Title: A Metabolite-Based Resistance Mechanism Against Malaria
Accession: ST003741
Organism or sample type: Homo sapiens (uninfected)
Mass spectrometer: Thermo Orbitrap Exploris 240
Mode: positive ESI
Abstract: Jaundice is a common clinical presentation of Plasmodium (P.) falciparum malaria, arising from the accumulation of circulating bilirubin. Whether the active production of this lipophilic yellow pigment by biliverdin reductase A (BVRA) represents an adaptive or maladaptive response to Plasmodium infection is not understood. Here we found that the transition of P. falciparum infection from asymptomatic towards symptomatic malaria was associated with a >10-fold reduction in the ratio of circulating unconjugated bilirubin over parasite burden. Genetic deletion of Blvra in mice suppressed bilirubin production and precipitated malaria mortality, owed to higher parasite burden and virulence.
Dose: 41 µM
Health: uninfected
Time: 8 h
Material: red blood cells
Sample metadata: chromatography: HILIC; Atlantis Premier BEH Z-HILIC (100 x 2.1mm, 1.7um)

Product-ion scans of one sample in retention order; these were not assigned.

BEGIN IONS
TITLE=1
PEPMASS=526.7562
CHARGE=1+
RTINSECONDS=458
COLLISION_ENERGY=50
383.151 29
169.983 32
122.925 100
113.123 38
END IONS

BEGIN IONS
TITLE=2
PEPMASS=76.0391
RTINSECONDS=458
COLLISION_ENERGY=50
76.039 100
70.999 70
END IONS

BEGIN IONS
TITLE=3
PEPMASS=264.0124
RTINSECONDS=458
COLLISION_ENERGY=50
209.404 96
150.029 98
106.744 96
68.700 95
65.827 99
61.997 100
END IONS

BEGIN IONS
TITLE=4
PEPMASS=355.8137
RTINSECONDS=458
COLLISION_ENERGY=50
281.365 80
231.925 97
199.433 95
133.305 86
116.103 84
69.147 76
53.646 89
51.074 100
END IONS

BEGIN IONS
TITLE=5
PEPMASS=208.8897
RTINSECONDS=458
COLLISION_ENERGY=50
157.368 7
150.881 8
124.922 100
122.924 48
49.294 7
END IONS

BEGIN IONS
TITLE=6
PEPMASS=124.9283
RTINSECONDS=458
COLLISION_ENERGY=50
40.961 100
END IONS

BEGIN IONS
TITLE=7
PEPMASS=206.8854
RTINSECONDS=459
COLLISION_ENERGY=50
122.924 100
END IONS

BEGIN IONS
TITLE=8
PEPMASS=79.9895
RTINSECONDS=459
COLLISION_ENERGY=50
71.524 97
67.077 78
65.591 94
52.061 84
49.053 100
48.642 82
END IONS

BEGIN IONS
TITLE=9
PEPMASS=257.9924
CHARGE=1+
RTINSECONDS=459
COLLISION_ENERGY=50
246.048 94
207.154 89
181.269 82
159.690 94
90.674 75
89.769 80
67.583 94
64.524 98
63.572 90
59.130 100
END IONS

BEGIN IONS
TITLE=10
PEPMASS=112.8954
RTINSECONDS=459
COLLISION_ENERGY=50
112.896 100
96.081 43
70.065 60
45.946 20
END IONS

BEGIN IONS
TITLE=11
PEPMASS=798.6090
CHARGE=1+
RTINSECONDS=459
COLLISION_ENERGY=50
356.407 14
292.847 25
208.884 46
206.886 39
194.832 15
157.910 15
124.923 52
122.925 100
END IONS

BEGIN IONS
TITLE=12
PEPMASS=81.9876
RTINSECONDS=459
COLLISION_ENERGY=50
45.378 9
40.961 100
END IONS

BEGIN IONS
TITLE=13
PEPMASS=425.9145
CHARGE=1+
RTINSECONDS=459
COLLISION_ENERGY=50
333.198 64
264.871 64
257.994 100
113.878 75
71.956 65
END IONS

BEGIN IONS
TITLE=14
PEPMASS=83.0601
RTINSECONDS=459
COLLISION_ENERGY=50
83.060 9
42.034 100
END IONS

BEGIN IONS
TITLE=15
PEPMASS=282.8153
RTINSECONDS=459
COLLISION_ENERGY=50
184.183 43
114.893 100
112.895 56
50.016 51
END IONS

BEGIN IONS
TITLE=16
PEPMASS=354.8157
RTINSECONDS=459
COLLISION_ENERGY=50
230.637 69
228.428 100
175.674 72
132.527 71
95.818 87
94.610 66
END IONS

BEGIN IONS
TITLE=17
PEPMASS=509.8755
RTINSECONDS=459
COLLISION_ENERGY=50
472.121 71
211.881 69
95.067 100
54.953 75
END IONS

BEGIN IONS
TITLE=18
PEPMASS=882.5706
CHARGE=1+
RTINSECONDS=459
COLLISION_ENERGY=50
504.099 13
292.847 33
290.845 26
239.120 13
208.884 38
206.886 39
124.923 49
122.924 100
105.971 12
END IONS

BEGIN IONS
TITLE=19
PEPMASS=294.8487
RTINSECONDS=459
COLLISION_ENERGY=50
126.921 27
124.922 100
122.925 23
92.937 8
90.123 8
77.944 8
END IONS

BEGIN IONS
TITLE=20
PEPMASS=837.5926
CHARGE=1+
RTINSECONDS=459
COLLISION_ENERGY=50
290.848 51
206.886 46
160.061 30
122.925 100
92.025 30
END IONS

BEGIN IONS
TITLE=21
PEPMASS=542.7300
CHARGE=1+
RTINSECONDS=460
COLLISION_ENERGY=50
290.847 2
206.886 38
122.924 100
END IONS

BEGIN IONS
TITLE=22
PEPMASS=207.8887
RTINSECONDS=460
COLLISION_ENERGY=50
204.343 50
192.321 47
180.148 51
123.928 61
122.925 100
111.489 48
94.228 48
81.393 51
51.348 51
END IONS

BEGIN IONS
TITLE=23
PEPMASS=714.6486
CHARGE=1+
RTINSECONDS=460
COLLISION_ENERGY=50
565.141 14
469.313 12
311.772 12
208.883 31
206.886 26
176.130 13
145.854 11
124.923 52
122.924 100
END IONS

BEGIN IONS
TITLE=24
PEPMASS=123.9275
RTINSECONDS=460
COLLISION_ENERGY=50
117.774 89
74.213 87
69.671 99
50.495 100
END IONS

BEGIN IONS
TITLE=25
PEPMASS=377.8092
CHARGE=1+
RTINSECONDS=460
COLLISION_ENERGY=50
296.375 99
211.555 92
171.529 100
119.785 100
100.273 96
74.812 94
58.260 96
END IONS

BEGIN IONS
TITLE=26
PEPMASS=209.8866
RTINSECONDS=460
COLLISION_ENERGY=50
139.124 98
139.015 100
63.990 88
53.677 99
49.187 91
END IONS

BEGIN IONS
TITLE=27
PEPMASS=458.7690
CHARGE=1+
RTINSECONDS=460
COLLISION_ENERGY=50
206.886 23
122.924 100
END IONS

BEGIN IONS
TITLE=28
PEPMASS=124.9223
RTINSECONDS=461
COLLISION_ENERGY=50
124.923 2
40.961 100
END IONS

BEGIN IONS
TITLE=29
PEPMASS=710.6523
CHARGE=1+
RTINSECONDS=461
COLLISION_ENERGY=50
290.846 15
206.886 45
122.924 100
END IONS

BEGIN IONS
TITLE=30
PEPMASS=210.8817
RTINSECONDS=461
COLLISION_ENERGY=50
189.432 75
126.093 79
124.924 98
104.810 73
100.741 75
74.293 100
65.571 70
60.940 76
57.309 83
END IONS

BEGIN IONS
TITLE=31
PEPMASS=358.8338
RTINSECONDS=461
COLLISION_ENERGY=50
312.121 74
122.925 100
104.925 78
57.038 77
END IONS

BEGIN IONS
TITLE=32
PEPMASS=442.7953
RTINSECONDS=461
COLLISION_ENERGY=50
285.351 54
122.924 100
106.863 50
103.330 63
57.153 47
53.239 47
50.656 45
END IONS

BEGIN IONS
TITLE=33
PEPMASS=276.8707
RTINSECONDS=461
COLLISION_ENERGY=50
217.950 83
143.752 92
116.049 100
88.239 89
END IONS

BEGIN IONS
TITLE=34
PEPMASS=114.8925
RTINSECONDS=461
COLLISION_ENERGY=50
72.081 100
70.065 56
62.077 32
49.986 30
END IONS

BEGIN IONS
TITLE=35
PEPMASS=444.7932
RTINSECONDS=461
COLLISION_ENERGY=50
289.513 82
266.693 100
221.369 75
62.260 91
52.681 86
END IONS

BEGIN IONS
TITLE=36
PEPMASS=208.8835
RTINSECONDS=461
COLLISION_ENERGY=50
153.172 4
124.922 100
122.924 53
120.368 3
48.766 3
END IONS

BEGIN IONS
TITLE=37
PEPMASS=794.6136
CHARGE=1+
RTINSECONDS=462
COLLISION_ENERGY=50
290.847 29
206.886 64
206.860 3
122.924 100
END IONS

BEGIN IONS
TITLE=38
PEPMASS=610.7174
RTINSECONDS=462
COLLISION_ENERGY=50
224.870 87
212.995 100
111.040 79
74.892 91
END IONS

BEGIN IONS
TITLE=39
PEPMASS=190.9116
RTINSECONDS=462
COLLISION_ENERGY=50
139.776 89
68.527 100
66.355 88
54.654 83
48.572 90
END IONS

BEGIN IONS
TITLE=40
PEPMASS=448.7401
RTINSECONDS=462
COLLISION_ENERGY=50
338.396 77
168.650 79
112.896 100
102.325 82
50.149 66
END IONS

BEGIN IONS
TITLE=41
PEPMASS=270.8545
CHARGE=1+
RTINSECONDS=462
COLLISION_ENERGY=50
133.488 97
120.152 99
96.180 96
96.047 85
94.534 94
72.069 87
64.621 88
50.392 91
50.205 100
END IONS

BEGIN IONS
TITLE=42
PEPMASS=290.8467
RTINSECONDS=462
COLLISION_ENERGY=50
122.924 100
END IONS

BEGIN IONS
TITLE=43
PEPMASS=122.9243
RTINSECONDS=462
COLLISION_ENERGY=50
122.924 100
108.034 16
54.019 15
END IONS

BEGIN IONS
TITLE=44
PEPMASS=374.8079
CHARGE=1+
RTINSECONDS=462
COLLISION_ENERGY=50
287.450 2
286.662 2
225.446 3
206.886 12
200.588 2
199.643 2
122.924 100
84.741 2
69.766 2
60.803 2
END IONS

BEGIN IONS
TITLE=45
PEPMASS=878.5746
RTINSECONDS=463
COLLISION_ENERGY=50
305.716 2
290.847 40
206.886 59
175.139 2
122.924 100
END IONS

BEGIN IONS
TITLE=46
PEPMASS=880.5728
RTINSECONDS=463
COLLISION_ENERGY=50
292.844 14
290.846 28
208.884 14
206.909 4
206.886 47
124.923 18
122.924 100
END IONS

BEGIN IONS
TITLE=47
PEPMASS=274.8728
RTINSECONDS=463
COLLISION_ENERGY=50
172.607 17
122.924 100
78.423 20
END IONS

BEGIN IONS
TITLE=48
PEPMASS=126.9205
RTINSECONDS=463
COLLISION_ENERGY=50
111.329 12
100.493 12
94.751 12
89.683 11
85.518 12
68.295 12
62.256 11
60.114 11
42.328 14
40.961 100
END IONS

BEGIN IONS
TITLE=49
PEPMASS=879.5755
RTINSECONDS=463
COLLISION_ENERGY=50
725.710 7
581.375 8
373.221 7
290.847 29
206.885 39
124.970 8
122.924 100
94.061 8
END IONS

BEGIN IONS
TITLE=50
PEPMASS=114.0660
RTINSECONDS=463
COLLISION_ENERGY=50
114.066 100
86.071 14
44.049 93
END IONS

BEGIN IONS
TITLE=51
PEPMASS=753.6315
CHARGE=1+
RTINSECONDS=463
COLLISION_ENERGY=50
425.803 100
165.591 82
END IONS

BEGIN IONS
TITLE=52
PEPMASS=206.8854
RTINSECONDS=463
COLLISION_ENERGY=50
122.924 100
END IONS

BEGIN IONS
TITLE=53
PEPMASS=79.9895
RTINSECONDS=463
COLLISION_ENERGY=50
68.239 100
49.621 91
46.613 99
40.522 93
END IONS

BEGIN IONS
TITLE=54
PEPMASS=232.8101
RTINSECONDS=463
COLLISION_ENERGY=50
227.196 100
225.146 81
149.992 92
112.291 75
98.314 75
END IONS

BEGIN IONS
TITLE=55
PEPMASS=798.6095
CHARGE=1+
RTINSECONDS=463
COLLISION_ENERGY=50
734.071 10
342.782 9
292.846 22
290.849 14
208.883 47
206.885 43
124.922 52
122.924 100
END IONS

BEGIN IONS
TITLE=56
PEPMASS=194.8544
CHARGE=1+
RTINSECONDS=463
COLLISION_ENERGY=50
176.083 78
131.369 80
102.332 73
45.033 100
END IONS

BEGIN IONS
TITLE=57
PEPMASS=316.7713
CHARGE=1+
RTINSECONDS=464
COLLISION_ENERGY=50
210.642 96
109.020 93
104.426 97
76.778 84
57.908 88
56.451 100
53.037 95
END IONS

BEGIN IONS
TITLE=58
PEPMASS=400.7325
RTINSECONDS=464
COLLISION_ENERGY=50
312.336 100
232.812 93
175.686 85
120.415 77
66.785 77
52.462 84
51.452 81
50.219 76
END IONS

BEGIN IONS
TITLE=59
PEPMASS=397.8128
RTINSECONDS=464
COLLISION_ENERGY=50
163.572 100
102.995 90
94.641 85
61.873 96
END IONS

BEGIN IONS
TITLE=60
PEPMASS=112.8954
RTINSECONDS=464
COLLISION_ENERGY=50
112.896 100
96.082 61
70.065 84
END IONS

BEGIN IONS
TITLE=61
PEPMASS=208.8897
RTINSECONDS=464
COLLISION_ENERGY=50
183.637 5
141.273 5
124.922 100
122.924 60
93.775 4
67.291 5
54.270 5
END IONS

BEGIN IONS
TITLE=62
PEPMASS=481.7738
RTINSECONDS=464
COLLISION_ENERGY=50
468.363 88
345.533 92
131.586 100
119.432 93
82.788 82
68.770 87
59.725 100
END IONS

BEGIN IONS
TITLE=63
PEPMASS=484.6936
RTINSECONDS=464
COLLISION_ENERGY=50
357.969 100
339.273 96
276.192 86
192.110 88
179.165 88
END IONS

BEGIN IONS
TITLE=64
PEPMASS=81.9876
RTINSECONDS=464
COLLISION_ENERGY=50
58.699 6
49.624 7
49.513 7
46.217 8
40.961 100
END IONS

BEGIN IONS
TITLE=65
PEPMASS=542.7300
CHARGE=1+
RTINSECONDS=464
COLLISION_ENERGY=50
290.847 3
206.886 47
122.924 100
END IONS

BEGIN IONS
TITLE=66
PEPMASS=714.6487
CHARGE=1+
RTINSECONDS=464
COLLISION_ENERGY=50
544.683 15
283.997 14
208.885 36
206.886 37
157.971 11
124.923 37
122.924 100
119.914 11
103.001 11
102.990 13
END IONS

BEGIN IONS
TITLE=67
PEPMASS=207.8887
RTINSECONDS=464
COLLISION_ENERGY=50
148.412 38
123.928 53
122.925 100
END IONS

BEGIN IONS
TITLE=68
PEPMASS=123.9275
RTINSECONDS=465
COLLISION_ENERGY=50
88.903 100
47.997 99
44.989 97
END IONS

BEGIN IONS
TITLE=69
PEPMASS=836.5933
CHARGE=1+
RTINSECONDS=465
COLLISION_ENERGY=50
814.403 48
290.847 60
206.885 74
122.925 100
END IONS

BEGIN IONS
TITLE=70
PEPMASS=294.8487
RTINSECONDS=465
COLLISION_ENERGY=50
226.920 8
126.921 22
124.922 100
122.925 29
100.140 7
73.034 8
END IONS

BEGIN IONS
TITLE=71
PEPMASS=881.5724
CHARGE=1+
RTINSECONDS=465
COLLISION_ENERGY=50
706.360 11
557.073 9
292.846 25
290.847 23
208.884 32
206.885 27
165.831 9
124.922 42
122.924 100
121.127 10
103.996 10
END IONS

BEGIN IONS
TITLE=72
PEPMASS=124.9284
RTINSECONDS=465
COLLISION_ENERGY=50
40.961 100
END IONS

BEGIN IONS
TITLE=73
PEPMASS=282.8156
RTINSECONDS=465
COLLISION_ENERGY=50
229.951 65
206.111 55
157.079 54
139.122 64
114.893 100
END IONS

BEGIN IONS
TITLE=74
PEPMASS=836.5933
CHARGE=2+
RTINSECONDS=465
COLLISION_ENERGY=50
1526.359 88
627.907 93
434.694 92
260.983 100
225.449 99
END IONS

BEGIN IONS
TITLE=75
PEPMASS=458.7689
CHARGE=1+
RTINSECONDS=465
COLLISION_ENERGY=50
206.886 22
122.924 100
END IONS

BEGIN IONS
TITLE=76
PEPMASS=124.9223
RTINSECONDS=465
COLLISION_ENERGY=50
124.923 2
40.961 100
END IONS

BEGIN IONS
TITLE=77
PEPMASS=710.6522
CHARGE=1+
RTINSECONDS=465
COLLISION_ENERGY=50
616.182 3
334.254 2
324.314 2
290.847 12
206.886 57
186.990 3
122.924 100
94.054 2
END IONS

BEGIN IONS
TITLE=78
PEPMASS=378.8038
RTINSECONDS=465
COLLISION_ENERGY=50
216.780 86
135.884 88
111.960 89
110.436 88
58.831 100
53.694 81
END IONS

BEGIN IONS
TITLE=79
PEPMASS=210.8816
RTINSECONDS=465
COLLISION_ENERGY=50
182.934 52
124.922 100
118.099 47
77.010 47
END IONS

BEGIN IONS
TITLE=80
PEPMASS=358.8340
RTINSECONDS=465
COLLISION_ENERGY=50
190.548 84
86.741 100
79.785 82
76.576 83
75.763 85
51.738 99
END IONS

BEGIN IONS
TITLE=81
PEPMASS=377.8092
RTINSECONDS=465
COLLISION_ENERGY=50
335.562 82
259.265 77
135.880 81
119.978 86
84.734 100
END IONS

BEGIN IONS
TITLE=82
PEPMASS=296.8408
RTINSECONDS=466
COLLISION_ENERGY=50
199.627 64
179.949 63
150.188 63
130.517 63
102.987 60
89.616 57
87.828 100
60.455 75
END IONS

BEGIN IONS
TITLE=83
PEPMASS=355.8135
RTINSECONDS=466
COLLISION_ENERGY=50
325.530 84
156.084 84
131.071 84
122.924 100
58.491 82
END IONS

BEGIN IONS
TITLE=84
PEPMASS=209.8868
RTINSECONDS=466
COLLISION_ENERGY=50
72.557 100
END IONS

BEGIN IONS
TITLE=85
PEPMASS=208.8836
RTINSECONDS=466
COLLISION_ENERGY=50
202.038 10
197.675 10
124.922 100
122.924 72
72.266 10
57.606 11
END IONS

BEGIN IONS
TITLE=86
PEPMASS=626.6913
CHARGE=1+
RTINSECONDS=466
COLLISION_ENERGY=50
290.848 6
235.965 6
206.886 44
122.924 100
END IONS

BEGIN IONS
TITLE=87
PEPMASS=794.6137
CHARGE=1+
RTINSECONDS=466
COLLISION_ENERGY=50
309.355 5
290.847 36
206.886 69
122.924 100
105.942 4
87.891 4
END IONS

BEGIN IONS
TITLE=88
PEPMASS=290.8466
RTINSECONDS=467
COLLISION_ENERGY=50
122.924 100
END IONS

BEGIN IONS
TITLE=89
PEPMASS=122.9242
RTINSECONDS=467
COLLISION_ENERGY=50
122.924 100
80.050 30
76.094 80
59.971 35
END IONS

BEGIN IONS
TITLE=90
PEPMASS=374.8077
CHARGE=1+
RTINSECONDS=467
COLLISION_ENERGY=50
122.924 100
106.720 15
104.262 18
63.489 17
END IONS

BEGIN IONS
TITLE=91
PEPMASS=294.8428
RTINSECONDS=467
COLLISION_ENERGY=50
191.529 69
124.923 100
115.448 58
79.545 80
55.891 62
52.612 68
END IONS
